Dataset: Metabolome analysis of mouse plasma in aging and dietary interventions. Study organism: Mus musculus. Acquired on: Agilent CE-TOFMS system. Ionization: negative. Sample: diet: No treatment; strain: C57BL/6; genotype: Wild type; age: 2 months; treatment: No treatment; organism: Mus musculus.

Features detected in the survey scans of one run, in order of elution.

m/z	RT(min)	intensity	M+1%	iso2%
118.964	22.57	1.6e3	-	-
120.676	22.58	3.2e3	-	-
118.374	22.58	1.9e3	-	-
65.997	22.58	1.4e3	-	-
120.919	22.60	2.4e3	-	-
118.425	22.60	1.8e3	-	-
106.024	22.61	2.0e3	-	-
61.335	22.62	2.0e3	-	-
92.224	22.64	4.2e3	-	-
58.771	22.65	4.2e3	-	-
58.864	22.65	4.0e3	-	-
121.752	22.65	1.4e3	-	-
61.235	22.66	2.2e3	-	-
61.860	22.66	1.4e3	-	-
92.716	22.66	1.4e3	-	-
92.548	22.67	1.8e3	-	-
194.988	22.68	3.2e3	-	-
60.808	22.68	2.8e3	-	-
92.391	22.68	2.7e3	-	-
120.970	22.68	2.3e3	-	-
144.991	22.69	2.4e3	-	-
118.678	22.69	1.8e3	-	-
121.842	22.70	1.4e3	-	-
61.938	22.70	1.3e3	-	-
58.559	22.71	3.1e3	-	-
120.172	22.72	7.2e3	-	-
58.941	22.72	4.4e3	-	-
120.651	22.72	3.2e3	-	-
118.754	22.72	1.7e3	-	-
123.993	22.72	1.7e3	-	-
121.585	22.72	1.6e3	-	-
60.495	22.74	4.1e3	-	-
60.672	22.74	3.2e3	-	-
61.645	22.74	1.5e3	-	-
61.801	22.74	1.4e3	-	-
294.981	22.76	2.5e3	-	-
61.709	22.76	1.5e3	-	-
121.560	22.77	1.6e3	-	-
60.184	22.78	6.6e3	-	-
92.257	22.78	4.0e3	-	-
61.335	22.78	2.0e3	-	-
121.534	22.78	1.7e3	-	-
60.717	22.79	3.1e3	-	-
60.781	22.79	2.8e3	-	-
61.262	22.80	2.2e3	-	-
61.504	22.80	1.7e3	-	-
62.084	22.80	1.5e3	-	-
60.826	22.81	2.9e3	-	-
120.881	22.81	2.5e3	-	-
121.617	22.81	1.6e3	-	-
120.471	22.82	4.0e3	-	-
58.588	22.82	3.4e3	-	-
61.417	22.84	2.0e3	-	-
60.391	22.85	4.8e3	-	-
60.649	22.85	3.4e3	-	-
61.144	22.85	2.5e3	-	-
118.849	22.85	1.7e3	-	-
65.996	22.86	1.5e3	-	-
120.292	22.88	5.5e3	-	-
120.510	22.88	3.9e3	-	-
61.536	22.88	1.8e3	-	-
682.021	22.88	1.4e3	-	-
61.171	22.89	2.3e3	-	-
118.767	22.89	1.7e3	-	-
58.945	22.90	4.8e3	-	-
60.482	22.90	4.2e3	-	-
120.567	22.92	3.7e3	-	-
121.380	22.92	2.0e3	-	-
121.489	22.92	1.8e3	-	-
118.451	22.94	1.9e3	-	-
60.645	22.95	3.4e3	-	-
61.117	22.95	2.6e3	-	-
124.039	22.95	1.7e3	-	-
120.172	22.96	7.2e3	-	-
60.355	22.96	5.2e3	-	-
92.223	22.96	4.0e3	-	-
120.478	22.96	3.8e3	-	-
120.766	22.96	2.7e3	-	-
60.166	22.97	6.9e3	-	-
60.563	22.97	3.7e3	-	-
194.988	22.97	2.9e3	-	-
61.235	22.97	2.2e3	-	-
118.330	22.97	2.0e3	-	-
92.291	22.99	3.5e3	-	-
92.335	22.99	3.0e3	-	-
106.021	22.99	1.5e3	-	-
92.660	22.99	1.3e3	-	-
60.604	23.00	3.6e3	-	-
77.022	23.00	1.7e3	-	-
92.246	23.02	4.1e3	-	-
60.935	23.02	2.4e3	-	-
118.476	23.02	1.8e3	-	-
118.615	23.02	1.6e3	-	-
344.983	23.05	1.5e3	-	-
682.029	23.05	1.4e3	-	-
121.816	23.05	1.3e3	-	-
60.319	23.06	5.1e3	-	-
58.766	23.06	4.4e3	-	-
58.615	23.06	3.5e3	-	-
121.508	23.06	1.8e3	-	-
120.383	23.07	4.5e3	-	-
58.642	23.07	3.8e3	-	-
60.853	23.07	2.7e3	-	-
94.992	23.07	1.8e3	-	-
92.313	23.08	3.4e3	-	-
121.938	23.09	1.4e3	-	-
73.028	23.09	1.4e3	-	-
60.953	23.10	2.4e3	-	-
118.387	23.11	2.0e3	-	-
118.957	23.11	1.6e3	-	-
58.571	23.12	3.3e3	-	-
60.536	23.14	3.7e3	-	-
120.280	23.15	5.3e3	-	-
60.903	23.15	2.7e3	-	-
61.563	23.15	1.7e3	-	-
118.008	23.16	1.7e3	-	-
60.166	23.17	7.0e3	-	-
294.988	23.18	2.1e3	-	-
62.066	23.18	1.4e3	-	-
58.909	23.19	4.0e3	-	-
58.673	23.19	3.8e3	-	-
92.425	23.21	2.3e3	-	-
61.313	23.23	2.2e3	-	-
61.272	23.23	2.1e3	-	-
106.021	23.23	1.7e3	-	-
92.268	23.24	3.7e3	-	-
118.204	23.24	2.0e3	-	-
118.349	23.24	1.9e3	-	-
152.058	23.24	1.7e3	-	-
120.203	23.25	7.0e3	-	-
118.109	23.25	2.0e3	-	-
58.967	23.26	4.4e3	-	-
121.791	23.26	1.4e3	-	-
61.947	23.26	1.4e3	-	-
120.497	23.28	3.8e3	-	-
118.235	23.28	2.0e3	-	-
92.503	23.28	1.9e3	-	-
59.940	23.29	7.3e3	-	-
60.482	23.29	4.1e3	-	-
120.625	23.29	3.4e3	-	-
60.699	23.29	3.2e3	-	-
62.094	23.29	1.3e3	-	-
120.778	23.30	2.8e3	-	-
682.021	23.30	1.5e3	53	-
62.066	23.30	1.4e3	-	-
58.449	23.30	1.3e3	-	-
121.271	23.31	2.1e3	-	-
61.609	23.31	1.5e3	-	-
92.291	23.33	3.5e3	-	-
106.021	23.33	2.0e3	-	-
118.710	23.33	1.6e3	-	-
58.941	23.34	4.5e3	-	-
344.976	23.34	1.5e3	-	-
194.984	23.35	3.5e3	-	-
61.144	23.35	2.5e3	-	-
62.031	23.35	2.3e3	-	-
60.166	23.36	6.7e3	-	-
120.549	23.36	3.6e3	-	-
62.027	23.37	2.5e3	-	-
94.991	23.37	1.7e3	-	-
144.990	23.38	2.7e3	-	-
121.406	23.38	1.9e3	-	-
118.691	23.38	1.7e3	-	-
121.630	23.38	1.5e3	-	-
61.363	23.40	1.9e3	-	-
121.560	23.40	1.7e3	-	-
61.545	23.40	1.6e3	-	-
58.971	23.41	4.3e3	-	-
75.980	23.43	2.4e3	-	-
61.481	23.43	1.8e3	-	-
94.016	23.44	4.7e3	-	-
118.299	23.45	2.0e3	-	-
118.552	23.45	1.9e3	-	-
58.967	23.48	4.4e3	-	-
61.408	23.48	1.8e3	-	-
119.891	23.49	7.3e3	-	-
120.172	23.49	7.0e3	-	-
60.296	23.49	5.4e3	-	-
58.937	23.49	4.5e3	-	-
60.686	23.49	3.2e3	-	-
144.991	23.49	2.5e3	-	-
120.766	23.50	2.8e3	-	-
144.995	23.50	2.4e3	-	-
60.899	23.51	2.6e3	-	-
294.981	23.51	2.2e3	-	-
194.983	23.54	3.0e3	-	-
92.570	23.54	1.7e3	-	-
150.047	23.54	1.4e3	-	-
92.447	23.55	2.4e3	-	-
118.185	23.55	1.8e3	-	-
61.952	23.55	1.3e3	-	-
120.651	23.56	3.1e3	-	-
106.024	23.56	1.8e3	-	-
124.039	23.56	1.5e3	37	-
61.778	23.57	1.4e3	-	-
121.932	23.57	1.3e3	-	-
61.281	23.59	2.2e3	-	-
141.014	23.59	1.3e3	-	-
117.965	23.61	1.7e3	-	-
194.988	23.63	3.0e3	-	-
61.591	23.63	1.7e3	-	-
61.573	23.63	1.6e3	-	-
61.755	23.63	1.4e3	-	-
60.405	23.65	4.6e3	-	-
61.436	23.65	1.9e3	-	-
144.990	23.66	2.3e3	-	-
58.971	23.67	4.2e3	-	-
92.341	23.67	3.1e3	-	-
682.027	23.67	1.6e3	-	-
344.982	23.67	1.5e3	-	-
60.269	23.68	5.5e3	-	-
120.676	23.68	2.9e3	-	-
294.981	23.68	2.4e3	-	-
60.184	23.69	6.7e3	-	-
62.025	23.69	2.6e3	-	-
118.381	23.72	1.9e3	-	-
118.932	23.73	1.7e3	-	-
62.057	23.73	1.5e3	-	-
60.491	23.74	4.1e3	-	-
58.900	23.75	4.0e3	-	-
61.700	23.75	1.6e3	-	-
77.022	23.75	1.6e3	-	-
61.153	23.76	2.6e3	-	-
61.741	23.76	1.4e3	-	-
61.897	23.76	1.4e3	-	-
118.248	23.77	2.0e3	-	-
121.701	23.78	1.4e3	-	-
58.869	23.79	4.1e3	-	-
60.695	23.79	3.2e3	-	-
60.256	23.80	5.7e3	-	-
144.990	23.80	2.6e3	-	-
121.451	23.80	1.7e3	-	-
60.396	23.82	4.5e3	-	-
60.636	23.82	3.2e3	-	-
92.336	23.82	3.2e3	-	-
60.903	23.82	2.6e3	-	-
118.742	23.82	1.7e3	-	-
65.998	23.82	1.4e3	-	-
60.143	23.84	7.3e3	-	-
120.382	23.84	4.5e3	-	-
106.024	23.84	1.6e3	-	-
178.072	23.84	1.3e3	-	-
61.572	23.85	1.7e3	-	-
94.015	23.87	4.4e3	-	-
92.313	23.87	3.4e3	-	-
60.685	23.87	3.2e3	-	-
61.390	23.87	1.9e3	-	-
61.709	23.87	1.5e3	-	-
89.027	23.87	1.3e3	-	-
60.166	23.88	6.6e3	-	-
58.615	23.88	3.6e3	-	-
124.035	23.88	1.9e3	-	-
119.987	23.89	6.1e3	-	-
118.185	23.89	2.0e3	-	-
61.280	23.90	2.1e3	-	-
121.919	23.90	1.3e3	-	-
118.109	23.92	2.0e3	-	-
121.220	23.93	2.1e3	-	-
61.691	23.93	1.6e3	-	-
344.976	23.93	1.5e3	-	-
60.586	23.94	3.6e3	-	-
123.988	23.94	1.6e3	-	-
60.184	23.95	6.7e3	-	-
60.708	23.95	3.0e3	-	-
92.447	23.95	2.4e3	-	-
121.739	23.95	1.5e3	-	-
134.043	23.98	3.0e3	-	-
118.691	23.98	1.7e3	-	-
123.993	23.99	1.8e3	-	-
61.668	23.99	1.7e3	-	-
92.190	24.00	4.6e3	-	-
61.290	24.00	2.1e3	-	-
89.024	24.00	1.4e3	-	-
61.792	24.02	1.4e3	-	-
120.236	24.03	5.5e3	-	-
118.242	24.03	2.0e3	-	-
118.003	24.03	1.8e3	-	-
61.719	24.03	1.4e3	-	-
121.309	24.04	2.0e3	-	-
118.957	24.05	1.7e3	-	-
92.224	24.06	4.4e3	-	-
60.958	24.06	2.5e3	-	-
94.992	24.06	1.8e3	-	-
194.988	24.07	3.0e3	-	-
58.561	24.07	2.9e3	-	-
92.447	24.08	2.2e3	-	-
118.134	24.08	1.9e3	-	-
118.622	24.08	1.8e3	-	-
58.900	24.09	4.2e3	-	-
62.028	24.09	2.2e3	-	-
91.035	24.09	2.1e3	-	-
121.328	24.09	2.1e3	-	-
92.727	24.09	1.3e3	-	-
58.976	24.10	4.3e3	-	-
682.029	24.10	1.5e3	-	-
60.491	24.12	4.0e3	-	-
61.094	24.12	3.3e3	-	-
344.983	24.13	1.4e3	-	-
120.932	24.15	2.5e3	-	-
106.024	24.15	2.2e3	-	-
121.361	24.15	1.9e3	-	-
58.847	24.16	4.1e3	-	-
120.587	24.16	3.5e3	-	-
61.500	24.16	1.7e3	-	-
58.624	24.17	3.7e3	-	-
60.708	24.19	3.1e3	-	-
118.627	24.19	1.7e3	-	-
60.328	24.21	5.0e3	-	-
92.190	24.22	4.7e3	-	-
144.991	24.22	2.4e3	-	-
124.035	24.22	1.6e3	-	-
118.362	24.23	1.9e3	-	-
118.723	24.23	1.6e3	-	-
119.936	24.24	6.6e3	-	-
121.348	24.24	1.9e3	-	-
94.992	24.24	1.8e3	-	-
194.983	24.25	2.9e3	-	-
75.980	24.25	2.0e3	-	-
60.202	24.27	6.1e3	-	-
106.021	24.27	2.0e3	-	-
121.849	24.28	1.3e3	-	-
62.085	24.28	1.3e3	-	-
121.816	24.28	1.3e3	-	-
144.995	24.29	2.2e3	-	-
61.422	24.29	1.8e3	-	-
134.044	24.31	2.8e3	-	-
123.993	24.31	1.7e3	-	-
118.590	24.31	1.7e3	-	-
682.028	24.31	1.3e3	-	-
120.421	24.32	4.2e3	-	-
60.554	24.33	3.7e3	-	-
60.963	24.33	2.4e3	-	-
58.669	24.34	3.7e3	-	-
60.708	24.34	3.0e3	-	-
194.993	24.34	2.8e3	-	-
134.047	24.34	2.6e3	-	-
61.176	24.34	2.4e3	-	-
118.443	24.34	2.1e3	-	-
61.271	24.34	2.1e3	-	-
118.881	24.34	1.6e3	-	-
118.729	24.36	1.6e3	-	-
120.382	24.37	4.3e3	-	-
61.454	24.37	1.8e3	-	-
92.626	24.37	1.5e3	-	-
123.989	24.38	1.5e3	-	-
61.947	24.38	1.3e3	-	-
120.644	24.39	3.2e3	-	-
118.033	24.39	1.7e3	-	-
344.982	24.39	1.6e3	-	-
77.025	24.39	1.3e3	-	-
150.047	24.39	1.3e3	-	-
60.808	24.41	2.8e3	-	-
294.987	24.41	2.2e3	-	-
61.518	24.41	1.7e3	-	-
344.976	24.42	1.6e3	-	-
60.772	24.45	3.0e3	-	-
61.189	24.45	2.3e3	-	-
118.071	24.45	1.9e3	-	-
120.248	24.46	5.5e3	-	-
118.932	24.46	1.6e3	-	-
118.273	24.47	2.0e3	-	-
58.471	24.47	1.7e3	-	-
92.291	24.48	3.5e3	-	-
92.587	24.48	1.7e3	-	-
60.166	24.52	6.9e3	-	-
106.021	24.52	1.6e3	-	-
92.314	24.53	3.2e3	-	-
118.242	24.53	1.8e3	-	-
92.570	24.54	1.8e3	-	-
120.753	24.55	2.8e3	-	-
124.039	24.57	1.6e3	-	-
77.997	24.58	4.6e3	-	-
120.695	24.58	3.1e3	-	-
106.024	24.58	1.8e3	-	-
121.675	24.58	1.5e3	-	-
120.510	24.59	3.9e3	-	-
118.932	24.59	1.7e3	-	-
118.983	24.59	1.6e3	-	-
294.981	24.61	2.1e3	-	-
144.990	24.62	2.5e3	-	-
118.837	24.62	1.6e3	-	-
61.673	24.63	1.5e3	-	-
94.017	24.64	4.8e3	-	-
61.463	24.65	1.8e3	-	-
61.504	24.65	1.7e3	-	-
58.856	24.67	4.1e3	-	-
92.648	24.67	1.7e3	-	-
60.400	24.68	4.5e3	-	-
121.611	24.68	1.5e3	-	-
89.025	24.68	1.3e3	-	-
58.722	24.69	4.0e3	-	-
61.440	24.69	1.9e3	-	-
194.993	24.72	3.0e3	-	-
92.369	24.73	2.9e3	-	-
121.252	24.73	2.1e3	-	-
58.673	24.74	3.9e3	-	-
123.989	24.74	1.7e3	-	-
58.749	24.76	4.1e3	-	-
60.726	24.76	3.3e3	-	-
194.988	24.76	3.0e3	-	-
